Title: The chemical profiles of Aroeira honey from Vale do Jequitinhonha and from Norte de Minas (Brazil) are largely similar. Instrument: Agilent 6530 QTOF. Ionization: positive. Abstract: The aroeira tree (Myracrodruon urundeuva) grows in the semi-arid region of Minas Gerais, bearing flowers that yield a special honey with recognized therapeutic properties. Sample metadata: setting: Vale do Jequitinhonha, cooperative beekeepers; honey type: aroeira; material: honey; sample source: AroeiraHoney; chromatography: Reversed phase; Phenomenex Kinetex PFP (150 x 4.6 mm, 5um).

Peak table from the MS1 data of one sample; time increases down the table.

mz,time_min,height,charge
137.094,9.68,1.2e3,-
170.995,9.68,1.2e3,-
181.075,9.69,5.4e3,-
263.118,9.69,2.0e3,-
265.022,9.69,1.7e3,-
134.940,9.69,1.2e3,-
315.105,9.70,1.4e3,-
158.059,9.70,1.2e3,-
322.200,9.70,1.2e3,-
367.128,9.71,2.8e3,-
314.099,9.71,2.0e3,-
271.090,9.71,1.3e3,-
302.129,9.72,4.1e3,-
211.129,9.72,2.4e3,-
241.941,9.72,2.3e3,-
109.063,9.72,1.8e3,-
335.095,9.72,1.1e3,-
413.074,9.73,1.2e3,-
205.018,9.73,1.2e3,-
123.043,9.74,3.7e3,-
149.058,9.74,2.7e3,-
284.110,9.74,5.0e3,-
271.084,9.74,2.5e3,-
399.124,9.74,1.1e3,-
209.113,9.75,4.7e3,-
345.150,9.75,2.7e3,-
347.083,9.76,2.1e3,-
371.121,9.76,1.5e3,-
255.109,9.76,1.1e3,-
361.134,9.76,1.1e3,-
211.087,9.76,1.1e3,-
116.929,9.77,1.7e3,-
215.126,9.77,1.5e3,-
135.077,9.77,1.2e3,-
151.110,9.77,1.1e3,-
253.103,9.78,5.1e3,-
331.127,9.78,4.6e3,1
533.218,9.78,1.9e3,-
305.134,9.78,1.7e3,-
392.159,9.78,1.2e3,-
265.141,9.78,1.1e3,-
171.054,9.79,1.9e3,-
382.142,9.79,1.3e3,-
349.182,9.79,1.2e3,-
265.101,9.79,1.1e3,-
225.103,9.79,2.0e3,-
128.105,9.79,1.2e3,-
158.152,9.79,1.2e3,-
124.990,9.79,1.1e3,-
415.254,9.80,2.9e3,-
432.280,9.80,2.8e3,-
160.074,9.80,2.2e3,-
315.155,9.80,2.0e3,-
146.061,9.80,1.4e3,-
109.066,9.80,1.4e3,-
121.096,9.80,1.4e3,-
261.126,9.80,1.3e3,-
154.972,9.80,1.1e3,-
195.090,9.81,4.4e3,1
367.075,9.81,3.4e3,-
309.158,9.81,2.8e3,-
122.066,9.81,2.2e3,-
297.238,9.81,2.1e3,-
167.068,9.81,1.6e3,-
167.032,9.81,1.2e3,-
124.037,9.81,1.1e3,-
387.151,9.81,1.1e3,-
229.095,9.82,1.9e3,-
293.100,9.82,1.6e3,-
213.101,9.83,2.1e3,-
179.069,9.83,1.2e3,-
136.110,9.83,1.1e3,-
152.982,9.83,1.1e3,-
118.916,9.84,2.5e3,-
500.144,9.84,1.6e3,1
318.098,9.84,1.4e3,-
141.956,9.84,1.2e3,-
267.063,9.84,2.0e3,-
333.151,9.84,1.8e3,-
239.086,9.84,1.3e3,-
381.138,9.85,2.0e3,-
307.108,9.85,1.1e3,-
273.122,9.86,5.2e3,-
128.070,9.86,2.9e3,-
357.151,9.86,1.5e3,-
363.118,9.86,1.4e3,-
161.066,9.87,2.8e3,-
293.126,9.87,2.0e3,-
285.116,9.87,1.2e3,-
308.112,9.88,2.2e3,-
227.118,9.88,2.2e3,-
128.068,9.88,2.1e3,-
149.056,9.88,2.0e3,-
451.213,9.88,1.9e3,-
335.102,9.88,1.8e3,-
135.078,9.88,1.5e3,-
271.088,9.88,1.4e3,-
367.068,9.88,1.4e3,-
273.181,9.88,1.3e3,-
279.161,9.88,1.1e3,-
362.117,9.88,1.1e3,-
513.157,9.89,4.0e3,1
361.114,9.89,2.0e3,-
329.170,9.89,1.9e3,-
152.978,9.89,1.2e3,-
204.137,9.90,1.8e3,-
149.059,9.90,1.7e3,-
153.089,9.90,1.5e3,-
175.086,9.90,1.4e3,-
191.105,9.90,4.4e3,-
172.038,9.90,1.8e3,-
250.142,9.90,1.5e3,-
135.080,9.90,1.3e3,-
119.085,9.90,1.3e3,-
533.218,9.90,1.2e3,-
107.084,9.91,2.3e3,-
265.073,9.91,1.7e3,-
163.110,9.91,1.4e3,-
183.101,9.91,1.3e3,-
329.112,9.91,1.2e3,-
307.114,9.92,3.2e3,-
145.099,9.92,2.6e3,-
297.096,9.92,2.0e3,-
163.113,9.92,1.9e3,-
167.066,9.92,1.3e3,-
355.195,9.92,1.3e3,-
144.099,9.92,1.3e3,-
150.095,9.92,1.2e3,-
333.148,9.93,2.1e3,-
167.105,9.93,2.0e3,-
153.053,9.93,1.9e3,-
135.042,9.94,4.9e3,1
121.099,9.94,2.3e3,-
107.048,9.94,1.8e3,-
227.126,9.94,1.5e3,-
247.062,9.94,1.3e3,-
116.068,9.94,1.3e3,-
302.136,9.95,3.7e3,-
304.175,9.95,3.1e3,-
142.121,9.95,2.2e3,-
133.926,9.95,1.8e3,-
132.083,9.95,1.5e3,-
465.196,9.95,1.4e3,-
518.166,9.95,1.2e3,-
261.119,9.95,1.1e3,-
135.115,9.95,1.1e3,-
352.211,9.95,2.9e3,1
360.132,9.95,2.5e3,-
127.072,9.95,1.5e3,-
271.091,9.95,1.5e3,-
371.161,9.95,1.4e3,-
353.302,9.95,1.4e3,-
375.120,9.95,1.3e3,-
344.144,9.95,1.2e3,-
360.107,9.96,5.2e3,1
267.113,9.96,2.6e3,-
335.102,9.96,1.6e3,-
221.116,9.96,1.2e3,-
381.145,9.97,2.3e3,-
294.132,9.97,1.1e3,-
293.128,9.98,3.2e3,-
217.105,9.98,1.2e3,-
315.138,9.99,2.6e3,-
160.073,9.99,2.6e3,-
129.101,9.99,1.8e3,-
391.154,9.99,1.2e3,-
330.133,10.00,5.3e3,-
123.097,10.00,2.5e3,-
265.022,10.00,1.6e3,-
216.978,10.00,1.3e3,-
310.129,10.00,1.2e3,-
289.125,10.00,1.2e3,-
116.104,10.00,1.1e3,-
384.155,10.01,3.8e3,-
309.121,10.01,3.1e3,-
266.136,10.01,2.1e3,-
220.132,10.01,2.0e3,-
331.128,10.01,1.4e3,-
310.124,10.01,1.2e3,-
294.128,10.01,1.1e3,-
399.152,10.01,2.5e3,1
118.918,10.01,2.3e3,-
261.123,10.01,1.3e3,-
176.069,10.01,1.2e3,-
393.107,10.02,1.6e3,-
289.159,10.03,1.4e3,-
207.030,10.03,1.2e3,-
349.100,10.04,2.4e3,-
230.078,10.04,1.3e3,-
121.028,10.05,1.7e3,-
262.107,10.05,1.6e3,-
151.074,10.06,2.1e3,-
155.032,10.06,3.7e3,-
127.037,10.06,2.5e3,-
126.965,10.06,1.3e3,-
367.128,10.07,5.3e3,1
102.127,10.07,2.2e3,-
341.265,10.07,1.2e3,-
123.078,10.07,1.2e3,-
255.109,10.08,3.4e3,-
